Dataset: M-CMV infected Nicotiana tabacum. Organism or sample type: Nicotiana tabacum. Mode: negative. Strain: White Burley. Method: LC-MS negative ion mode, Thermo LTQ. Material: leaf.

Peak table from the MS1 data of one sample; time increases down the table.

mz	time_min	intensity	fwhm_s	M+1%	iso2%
475.4	3.30	3.0e3	3	31	-
174.1	3.30	8.9e2	7	-	-
383.2	3.30	8.9e2	6	-	-
907.1	3.30	6.9e2	2	-	-
687.4	3.30	6.7e2	11	-	-
519.0	3.31	2.5e3	2	-	-
425.2	3.31	1.5e3	3	-	-
367.2	3.31	1.2e3	3	38	-
258.6	3.31	1.0e3	13	-	-
363.1	3.31	9.6e2	2	-	-
389.2	3.31	9.0e2	6	-	-
339.3	3.31	8.2e2	5	-	-
272.8	3.31	7.9e2	5	-	-
521.1	3.32	4.5e3	2	-	-
805.4	3.32	2.4e3	2	49	-
371.3	3.32	2.0e3	3	-	-
279.2	3.32	1.2e3	4	-	-
428.9	3.32	1.2e3	5	-	-
317.1	3.32	1.0e3	5	-	-
681.1	3.33	1.5e3	2	-	-
455.4	3.33	1.2e3	3	-	-
859.4	3.33	9.1e2	3	-	-
524.3	3.33	8.2e2	8	-	-
84.4	3.33	8.1e2	5	-	-
883.0	3.33	7.0e2	2	-	-
333.2	3.33	6.7e2	3	-	-
401.1	3.34	2.7e3	3	-	-
379.2	3.34	1.1e3	3	-	-
272.4	3.34	8.8e2	6	-	-
915.0	3.34	7.3e2	2	-	-
330.4	3.34	7.0e2	3	-	-
717.3	3.34	1.4e3	2	-	-
421.2	3.34	1.1e3	2	-	-
329.1	3.34	8.5e2	5	-	-
691.5	3.34	7.4e2	3	-	-
375.1	3.34	7.0e2	5	-	-
415.2	3.35	4.4e3	2	31	-
111.1	3.35	3.0e3	21	-	-
700.4	3.35	2.8e3	2	45	-
222.3	3.35	1.8e3	16	-	-
437.0	3.35	8.3e2	4	-	-
562.9	3.35	7.2e2	7	-	-
332.1	3.35	6.7e2	4	-	-
938.3	3.36	2.2e3	2	42	-
441.4	3.36	2.0e3	2	36	-
331.1	3.36	1.1e3	8	-	-
307.2	3.36	9.5e2	3	-	-
884.4	3.36	6.8e2	4	-	-
582.5	3.36	6.7e2	5	-	-
322.2	3.37	7.6e2	2	-	-
208.1	3.38	5.5e3	2	-	-
520.9	3.38	1.9e3	2	-	-
209.1	3.38	1.8e3	8	-	-
480.1	3.38	1.2e3	3	-	-
835.5	3.38	1.0e3	8	52	-
869.5	3.38	8.2e2	3	66	-
827.2	3.38	7.0e2	4	-	-
197.1	3.38	2.2e3	6	-	-
385.1	3.38	1.0e3	3	-	-
479.3	3.38	8.2e2	5	-	-
559.4	3.38	8.0e2	6	-	-
507.3	3.38	7.9e2	5	-	-
325.0	3.38	7.8e2	5	35	-
552.6	3.38	7.2e2	10	-	-
454.3	3.38	6.8e2	3	-	-
481.1	3.38	6.8e2	4	-	-
667.5	3.38	6.8e2	2	68	-
605.2	3.38	6.7e2	3	-	-
447.3	3.39	2.1e3	2	36	-
791.3	3.39	2.1e3	2	56	21
86.3	3.39	2.0e3	3	-	-
321.2	3.39	8.1e2	5	-	-
885.3	3.39	7.4e2	4	-	-
423.0	3.39	7.2e2	5	-	-
222.9	3.40	4.3e3	4	-	-
431.2	3.40	4.0e3	4	31	-
439.3	3.40	2.2e3	5	30	-
686.4	3.40	1.5e3	4	-	-
264.2	3.40	1.2e3	19	-	-
371.3	3.41	1.7e3	3	-	-
381.2	3.41	1.6e3	2	-	-
301.1	3.41	8.6e2	5	-	-
265.1	3.41	8.0e2	13	-	-
979.3	3.41	6.9e2	4	-	-
345.3	3.42	1.1e3	6	29	-
234.1	3.42	9.2e2	3	-	-
272.2	3.42	7.8e2	7	-	-
650.2	3.42	7.4e2	2	-	-
501.8	3.42	7.0e2	7	-	-
821.4	3.42	1.7e3	2	-	-
372.5	3.42	8.0e2	19	-	-
673.3	3.42	6.8e2	3	-	-
819.2	3.43	3.9e3	2	48	-
192.2	3.43	1.7e3	10	-	-
864.3	3.43	1.0e3	3	-	-
390.2	3.43	7.9e2	5	-	-
474.4	3.43	7.3e2	4	-	-
488.4	3.44	1.5e3	8	-	-
633.5	3.44	8.1e2	5	-	-
393.2	3.44	8.0e2	11	-	-
